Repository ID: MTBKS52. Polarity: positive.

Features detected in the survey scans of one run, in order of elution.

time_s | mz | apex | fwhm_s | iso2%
917 | 592.580 | 1.1e2 | 9 | -
917 | 606.607 | 1.1e2 | 7 | -
917 | 618.593 | 8.2e1 | 3 | -
917 | 471.339 | 4.4e1 | 7 | -
918 | 553.563 | 5.9e1 | 3 | -
918 | 101.509 | 4.7e1 | 15 | -
918 | 427.306 | 4.6e1 | 4 | -
918 | 454.436 | 2.4e1 | 5 | -
918 | 615.271 | 6.8e1 | 4 | -
918 | 561.129 | 5.3e1 | 4 | -
918 | 649.644 | 3.9e1 | 6 | -
918 | 601.556 | 3.1e1 | 4 | -
918 | 542.547 | 3.0e1 | 7 | -
918 | 687.658 | 2.6e1 | 4 | -
918 | 691.709 | 2.3e1 | 4 | -
919 | 574.546 | 8.9e1 | 10 | -
919 | 632.619 | 7.9e1 | 8 | -
919 | 678.684 | 4.7e1 | 8 | -
919 | 154.976 | 1.8e1 | 6 | -
919 | 450.415 | 1.7e1 | 5 | -
919 | 574.538 | 8.9e1 | 5 | -
919 | 438.402 | 1.7e1 | 5 | -
919 | 458.472 | 1.7e1 | 3 | -
920 | 101.011 | 3.6e1 | 11 | -
920 | 103.957 | 2.4e1 | 15 | -
920 | 581.585 | 5.7e1 | 4 | -
920 | 167.996 | 2.0e1 | 4 | -
921 | 522.511 | 1.2e2 | 8 | -
921 | 496.490 | 9.2e1 | 4 | -
921 | 622.622 | 9.1e1 | 5 | -
921 | 604.579 | 8.9e1 | 8 | -
921 | 603.572 | 5.3e1 | 5 | -
921 | 110.020 | 3.3e1 | 4 | -
921 | 731.731 | 2.1e1 | 5 | -
921 | 602.570 | 7.6e1 | 4 | -
921 | 532.494 | 7.2e1 | 11 | -
921 | 646.644 | 7.1e1 | 3 | -
921 | 565.562 | 6.7e1 | 6 | -
921 | 575.554 | 5.4e1 | 6 | -
922 | 592.579 | 1.1e2 | 5 | -
922 | 610.638 | 7.5e1 | 3 | -
922 | 535.509 | 6.2e1 | 5 | -
922 | 572.542 | 5.9e1 | 6 | -
922 | 544.502 | 4.7e1 | 5 | -
922 | 546.502 | 7.6e1 | 9 | -
922 | 549.520 | 6.3e1 | 4 | -
922 | 676.675 | 5.5e1 | 4 | -
922 | 117.964 | 2.7e1 | 7 | -
923 | 582.597 | 8.0e1 | 6 | -
923 | 142.992 | 4.2e1 | 10 | -
923 | 528.429 | 2.0e1 | 4 | -
923 | 618.598 | 1.0e2 | 5 | -
923 | 596.615 | 8.9e1 | 6 | -
923 | 577.570 | 5.8e1 | 6 | -
923 | 145.961 | 5.6e1 | 7 | -
923 | 284.917 | 2.2e1 | 5 | -
924 | 620.626 | 9.7e1 | 6 | -
924 | 144.991 | 7.7e1 | 6 | -
924 | 512.519 | 7.5e1 | 4 | -
924 | 661.652 | 3.8e1 | 4 | -
924 | 114.014 | 2.2e1 | 4 | -
924 | 141.988 | 1.0e2 | 4 | -
924 | 186.984 | 7.0e1 | 5 | -
924 | 243.888 | 5.4e1 | 5 | -
924 | 542.562 | 5.1e1 | 5 | -
924 | 514.545 | 4.3e1 | 6 | -
924 | 454.435 | 2.6e1 | 4 | -
925 | 334.317 | 1.1e2 | 4 | -
925 | 595.603 | 5.4e1 | 3 | -
926 | 548.522 | 1.2e2 | 10 | -
926 | 650.673 | 8.1e1 | 7 | -
926 | 571.493 | 2.6e1 | 2 | -
926 | 568.588 | 1.1e2 | 7 | -
926 | 523.511 | 6.6e1 | 21 | -
926 | 539.544 | 6.3e1 | 5 | -
926 | 694.702 | 4.6e1 | 4 | -
927 | 511.496 | 5.2e1 | 3 | -
927 | 627.577 | 2.4e1 | 7 | -
927 | 520.495 | 9.2e1 | 4 | -
927 | 656.627 | 4.7e1 | 11 | -
927 | 645.609 | 4.2e1 | 13 | -
927 | 601.547 | 3.9e1 | 8 | -
927 | 720.711 | 2.8e1 | 3 | -
928 | 540.559 | 1.2e2 | 7 | -
928 | 588.561 | 1.0e2 | 19 | -
928 | 560.530 | 9.7e1 | 13 | -
928 | 546.510 | 8.3e1 | 4 | -
928 | 644.615 | 7.0e1 | 8 | -
928 | 498.506 | 6.7e1 | 4 | -
928 | 146.990 | 4.4e1 | 8 | -
928 | 665.649 | 3.1e1 | 4 | -
929 | 551.548 | 7.5e1 | 4 | -
929 | 621.621 | 6.4e1 | 4 | -
929 | 535.515 | 5.8e1 | 7 | -
929 | 555.568 | 5.7e1 | 5 | -
929 | 524.530 | 1.2e2 | 5 | -
929 | 537.520 | 5.9e1 | 5 | -
929 | 642.610 | 5.3e1 | 3 | -
929 | 533.494 | 3.3e1 | 4 | -
930 | 534.508 | 1.0e2 | 9 | -
930 | 582.596 | 8.8e1 | 5 | -
930 | 702.691 | 4.0e1 | 4 | -
930 | 728.719 | 3.0e1 | 4 | -
930 | 113.965 | 1.4e1 | 6 | -
930 | 508.491 | 8.8e1 | 8 | -
930 | 646.638 | 8.8e1 | 4 | -
930 | 553.560 | 7.5e1 | 6 | -
930 | 676.684 | 6.5e1 | 7 | -
930 | 638.661 | 6.5e1 | 4 | -
930 | 537.532 | 6.0e1 | 7 | -
930 | 690.690 | 5.9e1 | 7 | -
930 | 511.509 | 5.2e1 | 6 | -
930 | 575.541 | 4.8e1 | 5 | -
930 | 504.451 | 4.2e1 | 4 | -
930 | 675.667 | 3.9e1 | 10 | -
930 | 626.554 | 3.8e1 | 6 | -
931 | 610.618 | 9.5e1 | 7 | -
931 | 144.990 | 6.7e1 | 4 | -
931 | 468.459 | 4.9e1 | 11 | -
931 | 406.344 | 3.9e1 | 3 | -
931 | 695.690 | 2.8e1 | 4 | -
931 | 648.639 | 9.9e1 | 3 | -
931 | 616.595 | 8.5e1 | 7 | -
931 | 558.513 | 5.4e1 | 8 | -
931 | 640.600 | 3.9e1 | 6 | -
931 | 138.982 | 3.6e1 | 3 | -
932 | 447.251 | 7.0e1 | 5 | -
932 | 572.519 | 6.4e1 | 5 | -
932 | 484.495 | 5.6e1 | 6 | -
932 | 673.642 | 4.7e1 | 8 | -
932 | 685.653 | 2.4e1 | 3 | -
932 | 602.574 | 1.1e2 | 6 | -
932 | 625.630 | 5.1e1 | 4 | -
932 | 680.704 | 4.3e1 | 4 | -
933 | 674.654 | 6.8e1 | 4 | -
933 | 701.699 | 2.7e1 | 3 | -
933 | 689.646 | 1.9e1 | 4 | -
933 | 508.497 | 8.4e1 | 7 | -
933 | 591.574 | 6.9e1 | 6 | -
933 | 672.656 | 6.7e1 | 4 | -
933 | 649.645 | 4.7e1 | 6 | -
933 | 466.434 | 3.0e1 | 5 | -
933 | 413.310 | 3.0e1 | 4 | -
933 | 471.355 | 2.5e1 | 5 | -
933 | 156.996 | 2.3e1 | 4 | -
933 | 599.635 | 1.8e1 | 6 | -
934 | 700.686 | 4.7e1 | 5 | -
934 | 145.964 | 4.6e1 | 3 | -
934 | 520.487 | 8.4e1 | 7 | -
934 | 523.515 | 5.5e1 | 5 | -
934 | 635.648 | 5.3e1 | 5 | -
934 | 593.289 | 2.2e1 | 4 | -
934 | 443.334 | 2.0e1 | 6 | -
934 | 117.962 | 2.0e1 | 3 | -
934 | 721.776 | 1.6e1 | 5 | -
934 | 112.107 | 9.4e0 | 4 | -
935 | 610.631 | 9.2e1 | 4 | -
935 | 506.269 | 7.1e1 | 3 | -
935 | 603.574 | 5.9e1 | 3 | -
935 | 642.612 | 5.7e1 | 4 | -
935 | 527.550 | 4.2e1 | 4 | -
935 | 708.721 | 4.2e1 | 4 | -
935 | 596.617 | 1.1e2 | 6 | -
935 | 650.667 | 8.6e1 | 5 | -
935 | 676.686 | 6.5e1 | 4 | -
935 | 494.479 | 6.3e1 | 4 | -
935 | 587.514 | 3.5e1 | 4 | -
936 | 588.552 | 1.1e2 | 10 | -
936 | 648.650 | 1.0e2 | 13 | -
936 | 662.651 | 9.7e1 | 6 | -
936 | 567.568 | 8.8e1 | 9 | -
936 | 492.461 | 3.3e1 | 4 | -
936 | 636.654 | 1.1e2 | 11 | -
936 | 527.234 | 9.8e1 | 4 | -
936 | 613.595 | 2.1e1 | 3 | -
937 | 560.527 | 9.7e1 | 12 | -
937 | 144.986 | 7.8e1 | 22 | -
937 | 593.590 | 7.0e1 | 4 | -
937 | 499.498 | 2.7e1 | 4 | -
937 | 614.577 | 8.5e1 | 20 | -
937 | 506.476 | 7.1e1 | 4 | -
937 | 465.268 | 7.0e1 | 12 | -
937 | 528.543 | 5.3e1 | 5 | -
937 | 692.706 | 4.9e1 | 5 | -
937 | 100.013 | 4.3e1 | 11 | -
937 | 115.964 | 2.9e1 | 5 | -
937 | 114.017 | 2.1e1 | 11 | -
938 | 504.466 | 3.3e1 | 8 | -
938 | 101.008 | 2.9e1 | 10 | -
938 | 141.001 | 8.6e1 | 10 | -
938 | 577.553 | 7.9e1 | 18 | -
938 | 663.648 | 5.0e1 | 5 | -
938 | 101.510 | 3.1e1 | 7 | -
939 | 582.593 | 1.1e2 | 6 | -
939 | 646.635 | 9.6e1 | 8 | -
939 | 182.970 | 8.7e1 | 5 | -
939 | 572.525 | 6.8e1 | 6 | -
939 | 670.631 | 4.4e1 | 4 | -
939 | 682.649 | 4.0e1 | 4 | -
939 | 545.473 | 2.9e1 | 6 | -
